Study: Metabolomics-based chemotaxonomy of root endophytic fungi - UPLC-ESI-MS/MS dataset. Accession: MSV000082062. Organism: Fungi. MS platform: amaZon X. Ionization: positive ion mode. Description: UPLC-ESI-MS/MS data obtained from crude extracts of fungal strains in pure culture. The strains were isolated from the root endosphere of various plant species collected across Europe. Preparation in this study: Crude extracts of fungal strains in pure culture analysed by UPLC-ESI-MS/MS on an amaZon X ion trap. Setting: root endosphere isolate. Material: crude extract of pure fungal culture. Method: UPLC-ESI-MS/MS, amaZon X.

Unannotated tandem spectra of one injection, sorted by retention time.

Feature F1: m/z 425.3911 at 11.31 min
<masses>409.204 408.267 407.265 406.286 389.231 380.176 379.271 366.163 365.177 363.206 339.304 337.167 301.064 283.079 282.118 281.092 265.107 256.284</masses>
<heights>9 26 100 51 15 6 7 10 67 5 6 8 9 15 8 16 9 6</heights>

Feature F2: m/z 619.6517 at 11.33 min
<masses>610.505 603.310 603.062 602.411 601.193 600.380 600.103 583.296 559.254 540.374 539.370 515.185 501.302 500.385 499.353 479.156 437.201 354.226</masses>
<heights>14 31 13 41 42 34 26 14 13 13 18 17 34 28 100 18 17 13</heights>

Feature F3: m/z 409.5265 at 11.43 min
<masses>391.282 378.152 334.155 322.199 321.171 310.183 309.168 307.193 295.135 268.160 267.152 265.138 263.165 251.142 249.136 213.147 195.154 185.131</masses>
<heights>23 9 9 10 35 9 55 13 8 23 100 9 12 14 8 34 12 10</heights>

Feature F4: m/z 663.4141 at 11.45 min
<masses>646.144 645.894 645.308 644.328 643.465 608.423 607.317 551.279 550.322 549.240 543.380 537.027 481.289 449.274 391.227 369.005 337.219 336.115</masses>
<heights>20 16 35 28 15 14 62 52 64 100 25 13 31 21 13 13 27 55</heights>

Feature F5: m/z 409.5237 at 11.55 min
<masses>392.255 391.197 383.168 379.024 378.131 369.107 339.144 336.143 335.115 334.138 322.195 321.177 309.214 269.209 268.167 267.120 257.039 213.090</masses>
<heights>11 33 7 13 70 7 6 17 51 100 7 9 11 12 25 38 8 8</heights>

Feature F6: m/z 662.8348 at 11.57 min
<masses>551.253 550.235 549.245 451.298 450.214 449.267 354.173 338.117 337.177 336.152 218.137</masses>
<heights>6 36 100 3 10 23 9 3 16 58 6</heights>

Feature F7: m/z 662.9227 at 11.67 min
<masses>661.229 645.260 644.367 643.256 607.231 604.062 552.302 551.289 550.292 549.262 496.266 450.091 449.228 354.118 337.208 336.134 334.116 218.094</masses>
<heights>5 7 6 5 13 5 5 19 32 100 5 7 29 11 13 63 16 9</heights>

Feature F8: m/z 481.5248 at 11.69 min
<masses>466.234 465.284 464.311 463.314 462.366 437.346 436.068 420.325 419.220 409.184 393.000 356.198 355.195 339.276 293.267 283.145 276.198 240.212</masses>
<heights>26 100 20 11 14 6 8 7 7 6 10 9 56 8 39 42 11 8</heights>

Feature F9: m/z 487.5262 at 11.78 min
<masses>471.144 470.378 469.172 468.277 467.289 454.350 443.299 428.221 427.197 410.453 399.240 398.974 396.147 377.158 375.256 339.170 311.272 305.241</masses>
<heights>14 100 22 19 18 13 17 41 87 29 16 14 15 44 25 20 20 19</heights>

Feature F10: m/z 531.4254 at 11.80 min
<masses>529.276 520.897 514.322 513.463 513.205 512.205 511.211 500.277 487.340 486.448 475.297 467.275 432.102 419.178 355.239 293.044 273.258 272.188</masses>
<heights>42 33 60 34 68 70 34 77 56 40 36 42 33 33 52 40 40 100</heights>

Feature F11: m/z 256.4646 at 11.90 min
<masses>237.075 233.829 214.185 201.173 200.251 195.146 187.112 186.170 177.066 172.170 163.145 149.157 144.121 142.095 130.131 121.086 116.151 114.136</masses>
<heights>14 19 18 13 12 11 25 35 13 27 13 19 27 11 57 16 100 21</heights>

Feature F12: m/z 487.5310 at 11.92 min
<masses>471.170 470.386 469.254 468.203 467.324 443.266 442.294 440.264 429.279 428.273 428.058 427.222 377.250 375.230 361.211 344.282 305.099 235.107</masses>
<heights>30 100 55 28 25 27 26 21 29 59 22 87 56 42 23 37 23 17</heights>

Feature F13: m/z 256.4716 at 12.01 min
<masses>239.129 238.182 237.929 237.240 234.930 233.801 227.178 219.152 213.123 201.122 199.121 187.190 172.183 171.150 163.161 157.202 144.104 102.131</masses>
<heights>13 12 5 100 11 6 9 40 6 9 12 5 12 25 6 5 10 41</heights>

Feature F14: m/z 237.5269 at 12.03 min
<masses>235.834 219.203 210.240 206.029 194.991 191.988 190.900 178.116 176.928 163.148 149.172 138.835 137.147 135.050 130.959 123.115 109.082 106.081</masses>
<heights>6 66 16 100 7 11 14 5 7 25 9 9 9 9 5 8 12 6</heights>

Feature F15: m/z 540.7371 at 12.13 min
<masses>495.387 494.357 417.222 416.251 415.213 414.175 401.218 400.211 388.215 369.229 362.235 361.219 325.190 324.170 279.163 278.182 251.148 224.116</masses>
<heights>4 9 6 28 100 4 14 36 4 5 6 22 2 14 6 21 4 3</heights>

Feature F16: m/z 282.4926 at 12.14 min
<masses>266.206 265.226 248.202 247.236 198.187 191.165 184.169 177.185 165.143 163.172 151.111 149.171 137.123 135.147 125.097 123.156 121.144 109.129</masses>
<heights>11 95 18 100 8 9 5 13 5 15 5 18 6 14 9 6 7 7</heights>

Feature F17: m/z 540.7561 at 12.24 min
<masses>524.299 522.369 495.343 494.327 417.181 416.226 415.224 414.186 401.263 400.202 369.200 361.183 327.152 324.150 279.154 278.185 251.107 224.156</masses>
<heights>5 5 5 7 4 29 100 5 9 29 4 18 8 9 9 14 4 4</heights>

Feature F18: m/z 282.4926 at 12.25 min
<masses>265.251 263.224 248.199 247.216 191.181 177.176 165.141 163.150 156.167 151.121 149.135 139.080 137.167 135.145 128.159 125.158 123.151 111.143</masses>
<heights>76 6 13 100 8 12 6 9 4 6 10 5 5 13 5 8 5 14</heights>

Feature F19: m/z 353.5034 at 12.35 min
<masses>337.365 336.133 335.367 335.182 334.954 334.053 320.392 313.085 307.898 267.145 255.834 247.116 241.009</masses>
<heights>30 40 51 15 6 65 6 23 100 22 16 61 65</heights>

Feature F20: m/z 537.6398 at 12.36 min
<masses>415.181 413.131 389.129 374.172 373.715 373.182 372.685 372.211 371.697 371.193 370.769 339.298 314.252 313.334</masses>
<heights>4 2 3 3 20 38 42 100 3 11 3 4 4 8</heights>

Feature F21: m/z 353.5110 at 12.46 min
<masses>340.112 336.087 335.228 334.156 328.834 322.206 312.928 255.027 254.168 240.895 240.179 209.084 186.155</masses>
<heights>11 11 15 100 10 19 12 21 13 12 11 10 21</heights>

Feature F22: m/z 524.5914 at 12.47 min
<masses>508.262 507.265 506.307 480.293 479.205 465.234 425.173 393.239 360.745 360.201 359.703 359.202 358.244 353.235 327.139 314.308 313.294 295.236</masses>
<heights>13 6 9 9 15 7 7 6 22 23 35 100 6 7 16 17 80 14</heights>

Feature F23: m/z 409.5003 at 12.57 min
<masses>392.261 391.282 351.263 339.207 321.189 283.098 267.172 249.134 231.182 230.153 229.177 213.151 211.144 201.105 171.142 169.128 161.143 143.118</masses>
<heights>14 53 18 37 17 16 34 13 14 20 100 13 14 11 18 12 17 10</heights>

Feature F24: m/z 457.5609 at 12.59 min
<masses>455.520 440.243 439.344 439.192 438.374 421.296 412.174 399.365 398.381 397.332 376.168 367.346 345.238 341.279 269.198 261.041 200.191 188.138</masses>
<heights>15 32 19 56 87 18 14 20 35 100 37 22 14 15 25 16 43 17</heights>

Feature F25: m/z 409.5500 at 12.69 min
<masses>391.242 365.221 351.247 339.213 307.159 286.184 285.169 284.169 283.173 268.181 267.137 265.160 249.172 229.164 227.133 225.132 209.133 201.110</masses>
<heights>41 10 11 12 15 11 72 100 26 12 51 25 21 35 19 11 14 15</heights>

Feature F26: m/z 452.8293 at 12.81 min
<masses>450.080 435.285 433.905 433.147 432.913 431.892 431.238 413.186 411.197 410.146 325.085 313.333 312.383 310.383 309.152 244.287 184.179 172.183</masses>
<heights>5 5 5 7 6 5 7 39 19 7 7 21 100 10 11 5 5 5</heights>

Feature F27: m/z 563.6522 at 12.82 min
<masses>547.253 546.271 545.167 528.291 480.177 460.281 459.246 417.204 410.138 393.186 336.101 335.292 332.195 331.232 322.389 315.271 224.953 195.086</masses>
<heights>26 61 17 20 100 30 16 17 20 21 17 20 25 31 20 30 20 42</heights>

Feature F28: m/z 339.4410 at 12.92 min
<masses>322.312 321.289 304.291 303.293 283.193 269.221 255.218 241.166 237.234 227.169 213.167 199.166 191.217 185.189 181.162 177.168 153.154 149.111</masses>
<heights>20 100 7 39 6 6 10 10 6 6 7 6 5 6 4 4 7 4</heights>

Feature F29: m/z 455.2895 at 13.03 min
<masses>453.067 437.337 437.074 436.369 436.210 435.335 433.843 432.960 432.484 431.840 415.042 414.228 413.467 413.067 412.316 411.214 410.316 393.213</masses>
<heights>18 23 13 15 26 15 30 18 34 31 29 20 13 100 22 14 22 15</heights>

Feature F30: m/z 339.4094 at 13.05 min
<masses>322.307 321.299 317.054 304.360 303.324 297.272 267.006 255.181 254.194 239.115 228.210 227.034 206.911 199.053 196.022 189.003 186.240 155.124</masses>
<heights>33 100 22 38 36 20 29 22 17 17 17 23 13 14 17 30 36 14</heights>

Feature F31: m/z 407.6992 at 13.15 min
<masses>379.310 366.233 365.236 361.232 284.157 283.134 282.164 281.276 269.180 268.189 267.110 265.190 255.109 239.150 225.076 201.137 189.112 171.107</masses>
<heights>18 30 98 15 26 100 23 19 15 62 19 28 59 18 16 25 16 15</heights>

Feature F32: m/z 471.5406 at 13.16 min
<masses>454.336 453.314 452.390 429.247 427.246 411.241 392.224 391.283 383.121 361.233 359.213 352.299 351.258 347.275 206.090 188.120 144.940 142.917</masses>
<heights>5 8 7 6 13 6 18 100 5 7 5 5 43 5 6 20 5 61</heights>

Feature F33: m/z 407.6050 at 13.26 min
<masses>389.293 379.275 366.275 365.274 351.213 295.189 283.130 281.127 268.163 267.152 265.122 255.109 249.120 239.174 201.130 185.102 183.068 173.039</masses>
<heights>35 24 25 98 21 95 100 28 28 26 22 48 24 26 29 29 19 27</heights>

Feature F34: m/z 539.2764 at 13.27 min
<masses>507.297 435.276 422.319 421.244 420.849 407.247 391.335 377.299 309.293 307.175 292.246 291.205 253.082 238.842 224.954 195.050 181.086 151.057</masses>
<heights>24 65 18 42 16 26 29 51 29 99 27 100 17 29 42 75 90 63</heights>

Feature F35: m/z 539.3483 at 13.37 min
<masses>522.248 521.369 519.345 508.220 507.242 393.233 381.283 377.312 376.907 361.266 311.260 307.144 297.330 291.206 256.171 225.081 195.041 181.089</masses>
<heights>42 54 74 37 77 100 69 100 41 39 56 72 47 91 73 37 61 76</heights>

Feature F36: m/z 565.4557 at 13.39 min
<masses>562.414 561.325 560.371 461.216 447.241 403.228 387.238 335.259 334.228 333.258 318.281 317.226 281.330 274.214 239.012 224.965 195.059 181.048</masses>
<heights>12 15 13 23 36 20 29 23 22 41 17 99 51 14 18 14 100 54</heights>

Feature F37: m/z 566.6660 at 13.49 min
<masses>509.210 507.258 491.184 489.221 435.285 433.171 418.231 417.179 388.733 388.221 387.724 387.218 386.318 385.723 359.228 342.332 341.293 254.145</masses>
<heights>4 9 4 4 3 5 3 3 19 33 47 100 3 5 7 16 69 3</heights>

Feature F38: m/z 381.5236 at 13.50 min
<masses>351.147 339.022 338.361 320.898 267.209 253.232 236.022 229.241 145.177</masses>
<heights>33 41 6 34 17 100 38 18 16</heights>

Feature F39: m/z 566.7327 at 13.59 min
<masses>551.356 550.488 509.229 507.171 433.221 415.163 389.264 388.758 388.219 387.736 387.252 385.757 359.185 343.370 342.313 341.297 333.251 239.047</masses>
<heights>18 4 6 11 4 5 8 22 42 35 100 9 6 4 19 69 5 4</heights>

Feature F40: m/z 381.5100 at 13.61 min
<masses>364.264 363.298 362.280 360.991 352.381 341.153 339.075 324.021 323.000 310.334 296.209 269.126 251.084 227.022 220.960 195.053 183.084 166.959</masses>
<heights>16 90 85 31 51 21 100 16 28 16 17 16 28 21 22 18 18 16</heights>

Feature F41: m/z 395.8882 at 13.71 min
<masses>378.310 377.285 363.337 335.260 325.212 312.213 311.202 307.246 297.149 294.242 293.244 271.201 270.160 269.178 253.155 251.171 241.158 199.111</masses>
<heights>30 88 7 8 22 21 100 17 10 10 28 12 7 42 8 22 11 6</heights>

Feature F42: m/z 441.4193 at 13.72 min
<masses>425.231 424.289 423.291 422.374 409.298 397.248 394.257 379.022 367.209 341.236 288.265 278.147 271.268 233.206 227.091 198.073 187.158 133.088</masses>
<heights>41 68 100 24 23 21 41 22 24 31 28 21 23 37 37 24 40 33</heights>

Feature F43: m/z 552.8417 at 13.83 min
<masses>535.510 534.500 301.272 300.321 297.296 296.285 282.270</masses>
<heights>3 5 3 14 18 100 5</heights>

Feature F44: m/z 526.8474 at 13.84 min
<masses>509.620 508.503 300.224 283.293 282.291 270.278</masses>
<heights>2 6 15 2 6 100</heights>

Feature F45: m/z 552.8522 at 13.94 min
<masses>535.560 534.458 516.489 301.240 300.267 298.309 297.302 296.304 282.267</masses>
<heights>4 10 2 4 23 5 26 100 9</heights>

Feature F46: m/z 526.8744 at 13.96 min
<masses>525.260 509.366 508.478 300.299 282.287 272.174 271.253 270.288</masses>
<heights>2 4 8 20 7 3 15 100</heights>

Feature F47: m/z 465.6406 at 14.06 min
<masses>447.116 444.992 436.244 428.272 405.442 386.428 354.326 353.246 352.243 351.244 228.043</masses>
<heights>4 2 2 3 3 4 28 100 12 56 4</heights>

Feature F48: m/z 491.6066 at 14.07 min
<masses>475.358 473.359 473.003 472.382 472.257 431.332 411.238 385.428 380.254 379.263 379.017 377.233 359.227 340.260 339.217 320.290 211.121 209.022</masses>
<heights>16 19 21 22 68 23 30 15 57 100 38 79 31 25 34 36 20 14</heights>

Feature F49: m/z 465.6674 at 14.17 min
<masses>449.313 448.367 447.163 446.271 446.089 435.222 431.319 412.210 368.929 354.232 353.196 352.251 351.205 349.293 314.991 301.303 239.121 175.116</masses>
<heights>5 4 5 6 4 6 6 4 4 19 100 9 21 4 4 5 7 4</heights>

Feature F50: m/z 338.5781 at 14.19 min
<masses>322.282 321.282 304.304 303.308 282.259 268.305 254.210 247.248 240.244 233.239 219.215 212.184 205.160 191.121 177.192 163.176 149.163 125.142</masses>
<heights>27 100 22 88 5 5 8 6 7 7 9 6 7 5 7 14 13 5</heights>

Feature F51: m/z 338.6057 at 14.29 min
<masses>322.283 321.319 304.304 303.262 269.188 267.081 254.139 240.216 234.240 212.176 205.104 191.161 184.199 179.214 177.200 163.086 135.128 121.070</masses>
<heights>23 89 21 100 7 9 9 7 6 6 9 7 5 5 11 10 10 5</heights>

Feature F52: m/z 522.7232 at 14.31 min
<masses>506.352 505.442 504.358 503.332 502.080 475.338 461.208 419.339 409.236 315.298 298.335 283.150 275.235 270.328 239.056 224.915 195.001 151.087</masses>
<heights>17 25 15 33 13 17 12 19 19 19 44 14 26 38 15 12 36 100</heights>

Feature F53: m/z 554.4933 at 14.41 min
<masses>552.629 537.590 536.552 301.291 300.299 299.320 298.293 296.281 282.259 270.249</masses>
<heights>15 2 8 2 22 24 100 5 7 4</heights>

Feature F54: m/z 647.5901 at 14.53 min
<masses>645.572 645.346 629.368 611.244 591.401 567.302 543.352 529.242 528.291 527.342 514.331 513.306 441.317 441.192 419.189 386.111 385.133 263.101</masses>
<heights>6 22 7 5 7 9 6 5 38 100 10 48 5 20 44 7 6 9</heights>

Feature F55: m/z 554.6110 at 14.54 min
<masses>552.629 538.385 537.394 536.530 535.374 509.286 483.329 456.103 371.105 328.185 301.223 300.274 299.304 298.327 297.328 296.281 283.286 270.265</masses>
<heights>7 8 9 7 4 5 12 4 4 4 8 19 23 100 6 4 6 8</heights>

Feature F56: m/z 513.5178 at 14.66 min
<masses>511.390 509.349 508.339 507.441 495.784 495.413 494.324 493.413 493.211 492.366 491.336 464.792 413.103 379.463 327.167 284.176 283.240 256.254</masses>
<heights>100 42 15 12 12 15 12 39 13 24 14 12 12 11 18 21 29 18</heights>

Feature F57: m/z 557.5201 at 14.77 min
<masses>541.286 540.473 540.236 539.382 538.455 530.181 522.440 513.479 513.230 499.371 495.483 455.710 431.229 371.260 313.293 309.216 299.315 265.172</masses>
<heights>67 58 67 100 89 49 57 48 48 38 48 64 85 97 60 45 80 50</heights>

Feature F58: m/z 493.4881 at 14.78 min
<masses>491.312 471.808 471.397 449.197 448.391 447.380 409.651 403.263 395.180 383.284 382.363 381.224 379.289 378.334 328.896 271.228 270.219 241.220</masses>
<heights>9 7 8 6 18 100 6 11 7 6 11 71 50 8 6 11 72 6</heights>

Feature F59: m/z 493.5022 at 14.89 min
<masses>489.303 488.366 475.394 474.353 473.273 472.356 467.386 448.321 447.455 447.259 435.332 383.235 382.223 381.258 380.288 379.282 349.176 270.236</masses>
<heights>26 15 12 11 11 14 10 12 14 25 8 9 19 100 13 60 8 28</heights>

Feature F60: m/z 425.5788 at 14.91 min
<masses>414.680 408.261 407.271 407.025 406.435 406.247 382.432 380.274 379.188 365.142 361.241 331.116 284.174 244.232 214.256 213.016 191.084 173.091</masses>
<heights>20 32 100 36 21 46 88 17 75 21 25 20 17 55 18 17 18 29</heights>
